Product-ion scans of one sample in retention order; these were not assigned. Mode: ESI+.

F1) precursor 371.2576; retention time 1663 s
mass,intensity
371.2569,100
369.4268,42
369.2229,8
368.4230,7
361.2600,2
356.2474,2
355.2368,3
353.2746,3
352.3276,9
351.3051,4
348.2573,3
342.2624,2
338.2895,3
337.2058,4
333.1377,2
329.1706,7
328.2890,2
324.3136,3
315.1634,4
309.2885,16
305.2391,3
302.1454,3
298.2734,4
298.1595,2
281.2583,5
281.0954,3
279.2261,2
273.0894,3
268.2905,2
267.1351,2
223.8504,3
175.1545,3
109.1070,3
106.0897,27
101.0455,3
96.0388,4

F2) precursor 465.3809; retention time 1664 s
mass,intensity
463.3246,36
451.5322,9
451.3681,67
428.3003,10
422.3451,20
421.3590,74
419.2903,7
415.0243,11
409.1965,6
404.3368,6
401.0662,6
399.0718,12
386.2035,6
362.2398,6
352.1324,6
344.9710,9
340.2978,9
336.2810,6
330.1063,6
316.9850,7
315.2958,9
306.0802,6
305.2930,6
301.3295,6
287.1066,6
284.1826,11
283.1719,100
280.1160,6
271.3062,6
270.2224,12
269.1450,8
177.1298,6
133.0861,24
128.0518,7
127.1460,9
111.1214,6

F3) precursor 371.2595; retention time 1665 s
mass,intensity
371.2624,100
369.4206,84
361.2473,4
355.2115,6
353.3048,9
352.3248,10
351.3005,10
346.1930,4
338.1134,4
335.2912,5
331.2182,7
329.1799,4
324.3177,4
317.3768,5
313.0369,4
310.2909,19
309.2770,54
308.2940,6
289.1216,4
282.2510,4
275.2032,5
274.1422,4
273.1198,5
271.1394,4
270.1748,4
268.3322,4
265.2476,4
145.0864,5
130.0886,4
123.1232,5
108.0794,4
107.0828,9
106.0860,71
96.0441,4
95.0915,4
88.0825,4

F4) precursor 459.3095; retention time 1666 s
mass,intensity
459.3109,100
457.3149,1
442.3441,1
441.3202,1
407.3423,1
295.1786,1
110.0569,1

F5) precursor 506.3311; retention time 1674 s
mass,intensity
506.3375,71
504.3433,100
503.3363,84
492.2849,11
491.2898,10
490.3188,8
489.2986,34
469.2979,3
465.3905,4
451.2191,3
450.2003,8
449.2090,36
433.2027,5
431.2213,7
385.2311,3
383.2365,4
373.1785,3
372.2801,7
371.2847,42
351.1528,4
349.1390,11
343.1389,3
341.1930,3
340.2260,6
339.2108,16
332.1917,4
329.1517,3
297.1750,7
296.1877,5
295.1822,35
288.1267,3
285.1397,3
137.0622,4
136.0639,29
130.1570,10
119.0334,4

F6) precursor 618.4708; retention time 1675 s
mass,intensity
616.4877,63
615.4895,73
602.4366,45
601.4376,97
600.4818,10
599.4666,75
598.4660,85
583.4006,12
544.3884,8
527.3793,10
526.3726,12
525.3871,44
475.3046,11
467.3221,9
447.2611,9
418.2777,13
417.2693,28
416.2634,74
415.2551,41
399.2392,46
372.2237,10
371.2098,13
369.1675,9
363.2918,8
336.2707,13
335.2635,23
332.2470,8
317.2470,18
313.2021,15
309.1917,15
292.2405,22
291.2336,100
287.2272,8
255.1658,8
133.0942,9
121.0650,19

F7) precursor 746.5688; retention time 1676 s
mass,intensity
746.5660,100
744.7213,2
744.4972,3
743.6053,4
730.5519,2
729.5340,6
712.3875,1
603.5270,2
580.3306,1
549.3273,2
548.3492,12
547.3352,48
529.3365,1
513.1959,1
503.3225,2
459.2886,2
441.2712,1
425.2214,2
424.3148,1
423.3110,7
417.2135,1
415.2665,1
400.2212,1
399.3136,3
398.3081,1
375.3123,1
374.3029,3
356.2919,2
355.2880,5
341.3494,2
329.2171,1
315.2724,1
309.1935,2
303.2118,1
280.1201,1
265.1635,2

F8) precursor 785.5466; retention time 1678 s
mass,intensity
785.5499,25
776.9983,19
769.5644,28
628.4796,17
611.4456,25
546.7975,17
485.2937,33
453.2334,20
437.2502,17
425.2036,19
401.2403,18
400.3291,37
399.3244,66
399.0588,24
397.2361,50
374.2928,24
372.2779,30
356.2740,28
355.2787,100
350.7574,20
333.3108,47
330.3016,32
329.3187,32
328.2467,31
327.1905,21
317.6950,20
311.2540,23
309.1997,31
306.2865,16
305.7480,20
295.6843,25
285.2943,32
282.1719,19
275.7341,16
125.0016,18
95.0786,45

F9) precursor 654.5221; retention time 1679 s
mass,intensity
654.5172,35
652.3806,5
651.4195,5
651.3218,5
642.5043,4
641.7621,5
641.4893,100
638.4994,7
637.4890,42
635.3636,5
619.4571,4
597.4811,6
596.2462,4
465.3657,5
459.2894,50
455.3846,4
435.2770,4
426.3027,4
415.2627,10
399.3448,5
371.2313,17
355.2976,11
353.2196,6
349.2440,4
345.1139,4
331.2314,6
327.1996,4
323.2415,4
319.1733,12
315.2898,12
311.2844,6
309.1908,12
303.1403,4
267.2646,11
265.1805,4
109.1065,6

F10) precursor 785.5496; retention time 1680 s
mass,intensity
785.5549,69
782.8949,23
734.4859,22
715.5114,18
681.3569,24
582.3806,18
550.4575,23
482.2018,20
436.7631,18
436.2170,18
423.2899,23
421.0928,18
400.3308,25
399.3229,67
388.2339,21
374.3107,18
372.1935,18
371.2531,29
355.2826,100
353.2065,35
350.3593,20
339.7180,22
333.3045,18
330.3162,30
329.2881,30
326.2627,25
319.2492,23
317.7799,19
296.7551,19
285.2737,90
283.7169,18
283.1956,18
273.0695,18
265.1571,22
133.0917,34
117.1072,18

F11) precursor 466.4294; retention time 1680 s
mass,intensity
464.4309,21
452.3579,8
451.3709,29
447.2772,4
431.3582,4
427.2335,4
422.3497,20
421.3543,100
408.1741,4
407.3311,6
405.3188,3
388.4041,3
383.2126,4
379.2966,4
363.2887,4
359.2256,5
355.2663,5
355.0735,5
354.3384,3
341.2269,4
312.1402,4
307.1073,7
304.1658,4
303.1512,10
297.1766,7
295.1539,3
292.1349,4
284.1930,4
283.1782,27
278.1189,3
276.0110,3
271.9312,3
261.1252,3
133.0828,9
111.1227,5
110.0620,5

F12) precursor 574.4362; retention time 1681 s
mass,intensity
572.4539,21
572.3226,9
571.4648,32
558.4174,14
557.4055,45
556.4250,10
555.4380,49
554.6212,8
554.4342,88
481.3525,17
441.3201,12
403.2393,7
374.2379,12
373.2376,31
372.2311,100
371.2327,78
357.2716,8
356.2124,15
355.2129,56
337.2025,12
336.2757,11
335.2638,48
331.2596,18
328.2075,20
327.2099,13
316.2741,10
315.1779,8
292.2428,11
291.2327,44
289.2547,8
284.1738,7
283.1808,7
279.1364,15
273.2117,9
269.1668,11
121.0690,7

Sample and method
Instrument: micrOTOF-Q II
Study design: Marine bacterial isolates were grown in A1 liquid medium and extracted with ethyl acetate for molecular networking. The runs cover different isolates plus a medium control.
Preparation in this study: Cultivation in A1 liquid medium, ethyl acetate extraction, LC-MS on micrOTOF-Q II.
Medium: A1 liquid medium
Extract: ethyl acetate
Material: culture extract
Run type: medium control
Data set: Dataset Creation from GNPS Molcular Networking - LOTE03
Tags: Marine, Bacteria
Accession: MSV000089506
